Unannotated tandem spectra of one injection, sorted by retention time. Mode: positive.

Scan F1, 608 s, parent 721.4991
123.120:84 221.076:104 226.956:159 259.155:87 276.160:83 285.095:127 300.121:79 304.173:79 332.263:104 341.159:155 342.156:104 449.239:126 466.528:132 480.544:97 483.285:126 607.334:79 659.463:93 662.454:79 685.463:103 718.482:139 718.817:182 719.474:999

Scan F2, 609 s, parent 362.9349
95.088:176 123.116:172 134.108:201 158.965:907 167.138:180 193.081:323 205.196:185 207.129:185 226.948:340 229.002:193 237.124:185 248.160:189 249.120:180 265.146:210 295.119:189 305.173:206 305.211:168 310.309:214 360.725:168 361.166:260 361.234:604 361.273:999

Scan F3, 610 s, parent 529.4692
109.101:246 110.105:314 136.123:288 151.035:240 158.965:256 165.132:288 169.123:277 173.059:256 209.072:256 249.158:240 291.112:246 307.157:371 323.181:235 395.247:251 429.386:251 432.356:240 461.370:324 498.316:251 527.325:240 527.392:711 527.444:999 527.535:376

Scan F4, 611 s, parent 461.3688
127.083:450 147.113:510 149.026:700 158.963:739 180.075:539 191.106:829 193.080:679 195.061:450 217.037:460 223.902:460 237.106:729 283.264:460 294.279:550 304.235:500 349.195:450 359.268:450 377.202:460 441.207:500 458.470:450 459.266:480 459.339:709 459.408:999

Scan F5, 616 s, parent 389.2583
105.038:506 118.982:717 169.048:470 176.105:506 184.882:541 195.142:470 207.112:553 221.115:447 235.129:482 236.136:458 252.867:494 253.146:470 255.160:517 287.123:529 305.167:458 313.185:517 331.203:999 333.169:470 342.198:517 357.193:470 359.170:470 371.173:564

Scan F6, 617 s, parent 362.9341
90.977:267 111.085:244 113.059:284 158.965:999 159.077:255 177.126:290 193.088:340 194.087:318 227.962:261 249.186:261 251.123:352 277.098:255 301.148:244 301.227:335 303.234:250 304.216:340 307.156:255 361.170:397 361.231:380 361.270:800 361.371:449 361.415:375

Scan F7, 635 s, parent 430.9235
112.025:118 155.068:108 158.965:999 160.009:118 160.970:103 179.073:118 226.952:946 228.964:108 229.045:111 297.000:111 321.088:121 334.139:131 335.151:108 362.285:103 365.218:118 371.181:106 373.315:179 390.349:111 391.321:103 429.221:181 429.276:800 429.338:164

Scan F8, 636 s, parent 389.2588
123.039:251 147.005:264 149.024:447 169.048:306 172.116:368 178.982:319 179.158:264 181.062:282 189.142:251 193.088:337 202.124:221 221.852:282 235.124:270 235.259:282 273.077:245 273.179:380 319.158:251 331.201:337 333.194:337 333.281:239 369.182:276 387.233:999

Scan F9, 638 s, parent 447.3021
111.114:383 119.090:325 123.043:674 124.941:591 161.091:325 178.992:907 191.063:366 220.077:333 222.131:400 237.152:350 259.130:358 261.147:350 295.164:466 342.209:383 359.263:416 361.247:366 385.267:583 445.224:474 445.236:525 445.259:583 445.271:424 445.364:999

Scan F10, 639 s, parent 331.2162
95.087:830 107.969:811 150.127:735 191.104:283 193.090:565 214.092:622 240.150:434 240.274:717 242.199:735 244.988:415 246.117:641 254.065:585 263.128:943 270.223:603 273.156:811 274.177:679 276.201:603 277.174:264 298.174:679 311.201:132 318.067:754 329.202:999

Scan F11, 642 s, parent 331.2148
109.101:732 188.125:232 202.172:803 218.868:999 239.167:678 261.162:642 269.197:553 271.081:589 295.174:589 313.360:910 329.208:196

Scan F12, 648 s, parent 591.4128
139.078:343 143.088:243 151.149:261 153.094:274 165.087:204 169.154:204 178.107:217 191.180:334 219.177:365 221.079:221 226.950:391 231.928:204 266.184:434 267.189:243 283.194:526 291.228:269 477.317:326 529.416:226 588.432:343 589.370:282 589.443:999 591.404:387

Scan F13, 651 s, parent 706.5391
122.102:933 154.130:716 163.070:649 183.071:799 198.187:899 253.110:732 255.084:633 259.284:683 307.151:816 387.291:882 408.208:616 418.258:716 494.560:933 495.588:633 541.853:766 577.482:716 586.444:799 587.435:649 594.409:882 702.646:699 703.530:999 703.575:799

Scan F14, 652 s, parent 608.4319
109.103:678 122.118:928 169.157:999 191.132:696 191.179:785 223.135:642 282.321:660 329.058:607 337.162:714 338.369:607 399.247:838 488.402:642 508.517:624 539.513:678 560.417:607 561.454:607 589.570:642 599.582:946 605.366:767 606.478:624 606.679:714 606.875:767

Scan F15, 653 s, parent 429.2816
109.120:640 125.096:525 131.074:487 137.058:640 138.105:551 150.065:474 150.129:461 158.969:999 159.112:666 165.093:960 172.170:487 195.003:551 199.037:512 201.131:525 291.160:512 293.172:948 300.322:525 319.186:679 320.186:487 361.217:653 375.248:781 427.281:512

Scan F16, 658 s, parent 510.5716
121.071:121 133.100:121 209.087:123 254.281:281 258.276:134 266.188:126 282.319:126 286.308:129 288.317:123 361.274:121 371.196:129 445.339:155 491.767:136 491.891:136 492.552:322 498.712:126 507.326:501 507.564:265 508.242:126 508.285:168 508.327:155 508.581:999

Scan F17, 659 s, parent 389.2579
112.084:388 125.092:388 142.121:316 149.019:449 160.105:306 163.151:388 178.993:581 205.120:398 221.084:326 223.141:479 238.109:347 245.104:581 253.136:367 263.154:316 303.251:551 316.161:449 328.185:326 329.242:347 352.215:367 387.178:357 387.251:999 387.294:388

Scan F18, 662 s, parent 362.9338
76.064:164 97.065:195 104.967:137 158.965:999 179.072:144 191.072:140 193.079:181 207.094:150 215.104:188 217.076:181 226.952:469 247.165:140 271.153:147 275.202:147 293.201:157 305.073:178 339.872:147 357.230:168 361.162:243 361.198:243 361.233:527 361.270:948

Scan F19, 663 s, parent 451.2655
111.078:388 119.103:466 137.057:767 139.036:475 186.139:456 190.989:524 193.086:379 215.132:437 217.122:485 221.200:388 261.090:398 277.144:407 291.152:485 308.887:437 336.192:427 351.220:398 385.205:398 393.199:407 433.402:456 448.293:592 449.229:999 449.278:631

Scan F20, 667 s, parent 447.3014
59.996:61 137.053:58 141.060:61 173.128:67 178.985:105 191.066:67 236.136:58 289.143:56 309.137:61 310.124:65 313.174:65 319.194:71 331.209:62 381.245:58 387.288:91 399.239:177 445.274:288 445.327:90 445.357:109 445.403:82 445.537:78 447.295:999

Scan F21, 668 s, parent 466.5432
107.049:279 123.043:401 137.058:360 147.128:374 172.118:319 191.077:394 215.069:387 228.194:299 239.934:306 273.153:279 280.317:340 293.188:279 331.105:285 333.165:340 333.248:299 339.036:319 353.157:292 358.322:326 446.218:462 464.234:292 464.308:999 464.360:306

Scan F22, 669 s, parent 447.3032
104.993:377 106.952:394 123.046:421 158.974:447 175.957:438 178.991:754 188.984:465 226.957:385 233.075:403 293.130:421 309.134:736 331.181:385 333.177:403 361.239:438 361.271:526 377.273:385 377.431:421 402.152:438 445.245:999 445.288:710 445.327:666 445.361:456

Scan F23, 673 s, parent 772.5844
111.093:236 158.961:310 181.137:229 226.951:999 281.090:318 294.934:387 317.950:186 336.228:229 337.271:194 351.190:190 362.925:233 378.269:217 391.274:333 430.915:480 440.493:213 447.366:194 480.559:201 494.561:213 495.562:263 611.470:209 612.488:213 769.616:186

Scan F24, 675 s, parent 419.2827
124.049:583 145.149:559 153.130:476 165.055:607 173.022:618 173.061:618 177.082:488 194.053:571 201.066:630 204.049:571 206.095:547 217.151:488 263.088:607 305.174:547 331.110:500 331.295:559 357.235:559 373.187:511 416.431:999 417.289:642 417.376:904 417.422:654

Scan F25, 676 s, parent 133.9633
106.067:205 106.890:150 118.054:245 119.058:205 120.082:529 120.100:285 121.088:999 132.064:185

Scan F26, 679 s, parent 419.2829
109.063:510 109.103:404 140.141:415 142.059:500 146.985:468 229.192:446 249.183:415 253.148:638 260.063:478 277.134:425 277.187:446 279.152:425 292.332:415 294.173:415 302.281:521 331.260:478 340.154:468 356.775:478 365.165:436 371.241:425 417.230:776 417.265:999

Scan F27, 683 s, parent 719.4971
158.962:611 161.020:507 173.148:365 226.949:969 242.926:500 290.186:373 311.148:358 311.924:507 349.021:365 390.223:455 413.266:403 445.316:365 487.508:388 518.859:455 519.244:477 546.384:403 584.515:365 607.408:365 608.381:514 685.541:373 716.519:470 717.527:999

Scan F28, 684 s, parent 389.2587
121.101:318 121.966:274 164.106:380 178.984:318 185.828:363 190.126:336 197.110:318 207.065:451 213.836:345 228.061:327 231.137:363 253.072:363 271.160:442 301.185:336 313.388:398 319.247:265 322.137:460 331.205:283 331.274:468 387.150:354 387.206:468 387.238:999

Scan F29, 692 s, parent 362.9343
46.031:159 158.966:819 161.015:133 179.038:191 193.087:159 209.072:137 215.098:130 226.949:465 233.123:133 246.911:137 275.156:133 302.191:188 304.197:159 305.177:213 317.205:137 331.198:141 346.245:173 360.354:166 361.162:155 361.230:382 361.266:999 361.325:148

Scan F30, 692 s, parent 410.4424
98.982:404 109.103:329 111.116:425 116.052:425 121.064:414 137.058:510 153.050:340 155.006:478 158.156:542 159.162:425 179.102:393 180.083:340 181.091:510 189.049:414 191.175:467 197.112:425 277.194:425 321.245:457 354.223:372 371.165:351 408.232:999 408.320:478

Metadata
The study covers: Acropora, Porites
MS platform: maXis
Preparation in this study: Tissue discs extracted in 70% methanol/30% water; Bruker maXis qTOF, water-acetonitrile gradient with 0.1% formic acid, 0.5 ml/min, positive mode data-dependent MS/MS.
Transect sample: A
Extract: 70% methanol
Material: coral or algae tissue disc
Method: maXis qTOF positive mode
Setting: Flint island
Dataset: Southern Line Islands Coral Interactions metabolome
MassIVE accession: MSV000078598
